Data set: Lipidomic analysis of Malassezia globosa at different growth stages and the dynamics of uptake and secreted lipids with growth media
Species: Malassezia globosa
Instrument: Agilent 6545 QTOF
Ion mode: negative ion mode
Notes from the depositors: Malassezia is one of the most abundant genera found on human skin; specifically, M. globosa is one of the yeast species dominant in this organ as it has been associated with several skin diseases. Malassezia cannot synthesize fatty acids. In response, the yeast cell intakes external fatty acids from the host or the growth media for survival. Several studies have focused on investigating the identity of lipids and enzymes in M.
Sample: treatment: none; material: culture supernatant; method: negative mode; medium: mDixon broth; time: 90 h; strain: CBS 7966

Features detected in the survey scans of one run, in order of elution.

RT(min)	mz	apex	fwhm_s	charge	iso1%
7.55	381.246	1.3e3	4	-	-
7.55	313.218	1.2e3	6	-	-
7.55	481.335	1.1e3	5	1	46
7.55	417.225	1.0e3	3	-	-
7.55	471.314	9.9e2	4	-	-
7.56	489.278	1.4e3	5	1	37
7.56	239.095	1.3e3	4	-	-
7.56	341.199	1.1e3	2	-	-
7.57	669.582	1.3e3	4	1	41
7.57	149.008	1.1e3	11	-	-
7.58	282.284	1.6e3	1	-	-
7.58	297.048	1.5e3	6	-	-
7.58	315.077	1.2e3	6	-	-
7.58	373.046	1.1e3	3	-	-
7.59	700.518	1.5e3	3	1	56
7.61	458.303	1.3e3	4	-	-
7.62	456.303	1.1e3	3	-	-
7.63	499.309	1.3e3	4	1	46
7.64	498.312	1.0e3	5	-	-
7.64	201.022	1.6e3	6	-	-
7.64	107.026	1.3e3	2	-	-
7.64	156.014	1.2e3	6	-	-
7.65	233.009	1.7e3	7	-	-
7.65	530.319	1.2e3	3	-	-
7.65	159.021	1.1e3	4	-	-
7.66	982.990	2.1e3	12	1	31
7.67	176.020	9.9e2	15	-	-
7.67	232.014	1.2e3	2	-	-
7.68	776.550	9.9e2	2	-	-
7.68	174.024	1.4e3	13	-	-
7.68	174.828	1.0e3	3	-	-
7.69	132.014	1.5e3	11	-	-
7.70	441.267	1.5e3	4	1	46
7.71	174.007	1.9e3	12	-	-
7.72	440.269	1.0e3	5	-	-
7.72	485.275	1.2e3	5	1	37
7.73	218.032	1.9e3	2	-	-
7.73	469.262	1.2e3	5	-	-
7.74	175.004	2.4e3	13	-	-
7.75	248.024	2.1e3	2	-	-
7.75	396.350	1.3e3	4	-	-
7.77	246.026	1.5e3	6	-	-
7.77	219.028	1.3e3	10	-	-
7.77	116.025	1.2e3	10	-	-
7.78	187.004	1.6e3	2	-	-
7.78	262.038	1.0e3	2	-	-
7.79	429.268	1.1e3	5	-	-
7.79	269.249	2.3e3	6	-	-
7.80	570.314	2.0e3	4	-	-
7.80	115.920	2.0e3	7	-	-
7.80	571.312	1.9e3	4	1	49
7.81	512.364	2.4e3	3	-	-
7.81	813.601	2.4e3	4	-	-
7.81	531.316	2.1e3	5	-	-
7.81	789.619	2.0e3	3	1	44
7.81	455.321	1.6e3	3	-	-
7.81	558.328	1.5e3	3	-	-
7.81	159.027	1.3e3	3	-	-
7.81	859.590	1.3e3	4	1	48
7.82	528.306	3.1e3	3	-	-
7.82	431.300	3.1e3	3	1	32
7.82	307.265	2.7e3	3	1	32
7.82	503.305	2.3e3	4	1	26
7.82	514.325	2.2e3	16	-	-
7.82	839.612	2.2e3	3	1	57
7.82	451.327	2.1e3	3	1	49
7.82	883.599	1.7e3	4	1	40
7.82	417.323	1.7e3	5	-	-
7.82	445.297	1.6e3	4	-	-
7.82	465.343	1.5e3	3	-	-
7.82	865.606	1.4e3	3	1	74
7.82	398.297	1.3e3	3	-	-
7.82	469.322	1.2e3	3	-	-
7.82	469.303	1.2e3	2	-	-
7.82	337.206	1.2e3	4	-	-
7.82	563.233	1.2e3	3	-	-
7.82	769.610	1.0e3	5	-	-
7.82	437.310	1.0e3	5	-	-
7.82	517.318	1.0e3	5	-	-
7.82	442.304	2.4e3	3	-	-
7.82	339.201	2.3e3	5	1	29
7.82	165.041	2.0e3	3	-	-
7.82	838.609	1.8e3	3	-	-
7.82	867.603	1.8e3	2	1	43
7.82	811.613	1.6e3	3	1	56
7.82	451.295	1.5e3	5	-	-
7.82	559.327	1.4e3	6	-	-
7.82	239.060	1.3e3	5	-	-
7.82	477.317	1.3e3	3	-	-
7.82	223.028	1.2e3	4	-	-
7.82	771.610	1.2e3	3	-	-
7.82	557.312	1.2e3	3	-	-
7.83	399.294	3.1e3	4	1	39
7.83	795.601	2.6e3	3	1	55
7.83	313.079	2.3e3	3	-	-
7.83	293.179	1.9e3	4	-	-
7.83	527.306	1.4e3	4	-	-
7.83	810.615	1.4e3	2	-	-
7.83	794.604	1.2e3	2	-	-
7.83	383.318	1.1e3	5	-	-
7.83	882.602	1.1e3	3	-	-
7.83	474.314	2.4e3	4	1	45
7.83	182.988	1.9e3	2	-	-
7.83	735.583	1.9e3	3	1	61
7.83	444.304	1.9e3	3	-	-
7.83	742.634	1.1e3	3	1	58
7.84	311.169	2.6e3	5	1	32
7.84	502.310	2.2e3	4	-	-
7.84	139.007	2.1e3	3	-	-
7.84	132.923	1.6e3	5	-	-
7.84	814.604	1.5e3	6	-	-
7.84	143.901	1.3e3	5	-	-
7.84	765.568	1.1e3	4	1	42
7.84	469.312	1.0e3	2	-	-
7.84	516.323	1.4e3	9	-	-
7.84	513.330	1.2e3	5	-	-
7.84	132.013	1.1e3	2	-	-
7.87	248.026	1.1e3	2	-	-
7.87	159.023	1.0e3	2	-	-
7.88	190.018	1.5e3	2	-	-
7.89	123.902	2.0e3	8	-	-
7.90	125.900	1.4e3	5	-	-
7.92	130.000	3.0e3	13	-	-
7.92	174.024	1.4e3	4	-	-
7.93	136.863	1.5e3	8	-	-
7.93	247.023	1.2e3	7	-	-
7.95	605.408	1.6e3	2	-	-
7.95	245.029	1.1e3	20	-	-
7.95	232.013	1.6e3	35	-	-
7.96	103.002	1.4e3	11	-	-
7.98	585.252	1.5e3	4	-	-
7.98	587.250	1.4e3	3	-	-
7.98	515.356	1.2e3	4	1	47
7.99	269.249	2.1e3	3	-	-
8.00	191.016	1.7e3	4	-	-
8.01	129.021	1.8e3	7	-	-
8.02	159.022	1.0e3	7	-	-
8.03	201.023	2.0e3	11	-	-
8.03	139.007	1.3e3	3	-	-
8.03	132.013	1.6e3	16	-	-
8.04	249.021	1.7e3	19	-	-
8.04	221.024	1.3e3	3	-	-
8.05	234.026	1.3e3	11	-	-
8.05	161.005	9.9e2	7	-	-
8.06	136.862	1.8e3	1	-	-
8.06	233.009	2.5e3	6	-	-
8.12	732.523	1.2e3	2	1	51
8.13	709.153	1.7e3	4	1	71
8.14	235.024	1.1e3	2	-	-
8.14	247.062	1.0e3	2	-	-
8.16	295.265	1.0e3	5	-	-
8.16	174.024	1.7e3	5	-	-
8.18	186.007	1.9e3	6	-	-
8.19	221.024	1.1e3	5	-	-
8.20	545.298	1.2e3	5	-	-
8.21	146.012	1.5e3	5	-	-
8.23	159.022	1.0e3	8	-	-
8.25	219.029	1.8e3	5	-	-
8.25	231.012	1.4e3	2	-	-
8.26	230.014	1.1e3	7	-	-
8.27	175.021	1.9e3	12	-	-
8.27	119.026	1.1e3	2	-	-
8.28	206.015	1.0e3	16	-	-
8.29	173.011	1.1e3	3	-	-
8.29	770.520	1.1e3	3	1	59
8.31	174.828	1.0e3	3	-	-
8.33	246.026	1.7e3	9	-	-
8.33	174.007	2.8e3	13	-	-
8.33	187.003	2.1e3	6	-	-
8.33	116.928	1.0e3	3	-	-
8.36	708.523	2.8e3	3	1	42
8.36	113.003	1.8e3	25	-	-
8.37	132.013	1.3e3	3	-	-
8.39	147.009	1.9e3	4	-	-
8.39	109.041	1.4e3	4	-	-
8.39	177.016	1.1e3	4	-	-
8.40	149.004	1.4e3	4	-	-
8.43	168.836	1.9e3	9	-	-
8.45	156.015	1.3e3	13	-	-
8.47	248.025	2.4e3	5	-	-
8.48	103.002	1.8e3	2	-	-
8.49	134.865	2.9e3	65	-	-
8.51	982.990	3.1e3	16	-	-
8.51	247.025	1.5e3	6	-	-
8.52	173.011	9.9e2	6	-	-
8.55	488.313	2.2e3	40	-	-
8.55	104.997	1.5e3	3	-	-
8.59	231.012	1.2e3	14	-	-
8.59	146.012	1.5e3	4	-	-
8.60	728.549	1.7e3	4	-	-
8.62	139.007	1.2e3	3	-	-
8.63	247.024	1.2e3	7	-	-
8.65	182.989	1.5e3	4	-	-
8.66	471.277	1.7e3	3	-	-
8.66	459.279	1.0e3	4	-	-
8.66	458.282	1.2e3	7	-	-
8.67	415.323	1.4e3	4	-	-
8.67	387.099	1.0e3	3	-	-
8.67	223.029	3.2e3	3	-	-
8.67	415.270	1.4e3	5	-	-
8.67	755.174	1.2e3	4	-	-
8.67	240.061	1.1e3	4	-	-
8.67	417.286	1.0e3	3	-	-
8.67	725.644	1.0e3	4	-	-
8.68	417.323	2.9e3	4	1	34
8.68	339.201	2.0e3	7	-	-
8.68	486.294	1.7e3	4	-	-
8.68	105.017	1.7e3	7	-	-
8.68	505.334	1.6e3	2	1	41
8.68	451.293	1.6e3	4	-	-
8.68	132.015	1.2e3	7	-	-
8.68	312.173	1.2e3	3	-	-
8.69	311.170	2.9e3	4	-	-
8.69	567.538	1.6e3	3	1	52
8.69	444.285	1.5e3	6	-	-
8.69	473.284	1.0e3	2	-	-
8.69	293.179	2.6e3	3	1	20
8.69	465.343	2.4e3	3	1	30
8.69	149.009	2.4e3	4	-	-
8.69	104.021	1.6e3	4	-	-
8.69	565.380	1.0e3	4	-	-
8.70	442.286	2.9e3	5	-	-
8.70	487.291	2.4e3	3	1	35
8.70	326.189	1.3e3	3	-	-
8.70	337.206	1.0e3	6	-	-
8.71	283.297	1.6e3	1	-	-
8.71	119.025	1.2e3	2	-	-
8.72	470.281	1.4e3	3	-	-
8.74	109.041	1.2e3	3	-	-
8.75	175.004	2.7e3	8	-	-
8.75	355.323	1.2e3	3	-	-
8.75	247.026	1.0e3	8	-	-
8.76	249.021	1.8e3	8	-	-
8.76	132.013	1.5e3	2	-	-
8.76	161.005	1.1e3	2	-	-
8.76	230.014	1.1e3	5	-	-
8.77	231.011	1.1e3	3	-	-
8.77	129.021	1.6e3	6	-	-
8.77	201.022	1.5e3	6	-	-
8.77	175.021	1.5e3	6	-	-
8.78	174.007	2.3e3	7	-	-
8.78	174.024	1.4e3	5	-	-
8.79	187.003	1.6e3	5	-	-
8.79	488.313	2.4e3	8	-	-
8.79	982.989	2.4e3	5	-	-
8.79	734.538	1.7e3	4	-	-
8.79	125.900	1.4e3	3	-	-
8.79	219.029	1.2e3	3	-	-
8.79	128.002	1.0e3	4	-	-
8.80	246.026	1.4e3	3	-	-
8.80	233.009	1.8e3	5	-	-
8.81	234.026	1.2e3	3	-	-
8.81	516.324	1.9e3	3	-	-
8.81	489.314	1.0e3	4	-	-
8.82	531.319	1.2e3	7	-	-
8.82	711.542	1.0e3	5	-	-
8.83	460.332	1.0e3	2	-	-
8.84	417.323	2.2e3	8	1	29
8.84	313.079	2.3e3	6	-	-
8.84	459.329	1.5e3	8	-	-
8.84	445.319	1.2e3	2	-	-
8.84	416.326	1.0e3	7	-	-
8.85	219.028	1.5e3	5	-	-
8.85	149.009	1.1e3	5	-	-
8.85	710.538	1.8e3	6	-	-
8.86	132.923	2.3e3	4	-	-
8.86	186.007	1.7e3	4	-	-
8.86	186.956	1.2e3	2	-	-
8.86	381.339	1.2e3	5	-	-
8.86	716.549	2.2e3	3	1	52
8.86	239.095	1.4e3	3	-	-
8.86	617.481	1.3e3	3	1	61
8.86	177.001	1.1e3	8	-	-
8.86	409.280	1.1e3	4	-	-
8.86	437.311	1.0e3	3	-	-
8.86	491.358	1.0e3	3	-	-
8.86	457.300	1.0e3	8	-	-
8.86	275.170	1.0e3	2	-	-
8.87	309.175	2.5e3	3	-	-
8.87	233.009	2.3e3	4	-	-
8.87	381.234	1.9e3	3	1	27
8.87	745.613	1.9e3	10	1	77
8.87	297.154	1.8e3	3	-	-
8.87	104.997	1.8e3	4	-	-
8.87	232.013	1.6e3	3	-	-
8.87	395.265	1.2e3	3	-	-
8.87	353.201	1.2e3	3	-	-
8.87	762.603	1.1e3	3	1	51
8.87	313.219	1.1e3	2	-	-
8.87	493.374	2.9e3	3	1	35
8.87	115.921	2.4e3	7	-	-
8.87	143.901	1.9e3	4	-	-
8.87	172.830	1.9e3	4	-	-
8.87	451.294	1.6e3	7	1	40
8.87	281.250	1.6e3	3	-	-
8.87	218.928	1.3e3	7	-	-
8.87	112.007	1.3e3	3	-	-
8.88	239.060	2.2e3	7	-	-
8.88	255.234	1.5e3	5	-	-
8.88	294.183	1.4e3	2	-	-
8.88	423.296	1.4e3	4	-	-
8.89	154.984	1.6e3	4	-	-
8.89	104.002	1.2e3	3	-	-
8.89	335.014	1.6e3	4	-	-
8.89	489.280	1.5e3	4	1	33
8.90	223.029	2.6e3	7	-	-
8.90	156.014	1.0e3	10	-	-
8.91	106.041	1.1e3	2	-	-
8.93	182.989	1.8e3	4	-	-
8.93	116.025	1.2e3	5	-	-
8.95	587.270	9.9e2	3	-	-
8.95	201.023	2.2e3	9	-	-
8.96	443.351	1.1e3	1	-	-
8.97	219.049	1.0e3	3	-	-
8.98	246.027	1.9e3	3	-	-
8.98	128.999	1.4e3	4	-	-
8.98	671.528	1.5e3	4	1	61
8.98	159.022	1.0e3	4	-	-
9.00	221.025	9.9e2	11	-	-
9.01	232.013	2.0e3	8	-	-
9.01	148.008	1.0e3	7	-	-
9.01	245.030	1.1e3	6	-	-
9.02	501.307	1.1e3	13	-	-
9.02	231.013	1.0e3	7	-	-
9.03	105.017	1.1e3	4	-	-
9.06	231.012	1.2e3	4	-	-
9.06	176.020	1.1e3	4	-	-
9.07	128.999	1.1e3	6	-	-
9.08	109.041	1.2e3	3	-	-
9.10	593.481	1.1e3	8	-	-
9.10	206.015	1.1e3	2	-	-
9.10	192.015	1.3e3	2	-	-
9.10	489.318	1.2e3	8	-	-
9.10	235.024	1.1e3	3	-	-
9.11	247.024	1.5e3	12	-	-
9.12	311.297	1.6e3	3	1	27
9.12	149.004	1.2e3	7	-	-
9.12	177.001	1.1e3	1	-	-
9.15	643.497	1.2e3	4	1	41
9.15	104.997	1.3e3	4	-	-
9.17	915.600	9.9e2	6	1	60
9.20	737.182	1.2e3	9	-	-
9.20	107.025	1.1e3	3	-	-
9.22	177.002	1.0e3	6	-	-
9.22	219.028	1.4e3	5	-	-
9.25	337.207	1.2e3	2	-	-
9.26	955.972	1.7e3	6	1	19
9.27	811.184	1.3e3	6	1	69
9.27	145.016	1.0e3	2	-	-
9.27	782.175	1.4e3	7	-	-
9.27	231.012	1.0e3	4	-	-
9.28	783.172	2.7e3	7	1	56
9.28	105.017	1.6e3	2	-	-
9.30	217.035	1.0e3	5	-	-
9.31	109.041	1.1e3	2	-	-
9.31	429.286	1.8e3	5	-	-
9.32	159.022	1.2e3	8	-	-
9.32	112.007	1.5e3	2	-	-
9.33	203.034	1.0e3	13	-	-
9.34	175.021	1.8e3	4	-	-
9.34	190.019	1.4e3	9	-	-
9.35	129.021	2.0e3	5	-	-
9.35	128.998	1.4e3	10	-	-
9.35	669.512	2.4e3	3	1	42
9.37	149.005	1.2e3	4	-	-
9.38	147.009	2.0e3	5	-	-
9.39	246.027	1.2e3	4	-	-
9.40	115.921	1.9e3	2	-	-
9.41	530.320	1.2e3	5	-	-
9.45	133.010	2.1e3	3	-	-
9.46	245.029	1.0e3	10	-	-
9.47	116.929	1.1e3	2	-	-
9.48	128.002	1.2e3	3	-	-
9.50	218.929	1.3e3	3	-	-
9.53	146.012	1.7e3	8	-	-
9.53	489.316	1.0e3	11	-	-
9.54	172.830	1.8e3	19	-	-
9.55	116.026	1.2e3	8	-	-
9.56	231.011	1.0e3	3	-	-
9.57	339.204	1.3e3	3	-	-
9.58	103.002	2.0e3	1	-	-
9.58	128.998	1.0e3	6	-	-
9.59	107.025	1.1e3	4	-	-
9.62	218.030	1.3e3	2	-	-
9.63	104.998	1.5e3	3	-	-
9.64	112.007	1.6e3	9	-	-
9.64	233.029	1.2e3	4	-	-
9.66	235.024	1.3e3	3	-	-
9.67	165.041	1.0e3	7	-	-
9.68	239.060	1.2e3	4	-	-
9.69	160.010	1.1e3	11	-	-
9.70	417.323	1.2e3	1	-	-
9.73	712.555	2.9e3	4	1	52
9.76	132.923	1.4e3	3	-	-
9.76	161.004	1.2e3	2	-	-
9.76	105.017	1.2e3	1	-	-
9.79	247.024	1.3e3	3	-	-
9.80	221.025	1.1e3	8	-	-
9.82	119.025	1.2e3	3	-	-
9.83	557.458	1.0e3	5	-	-
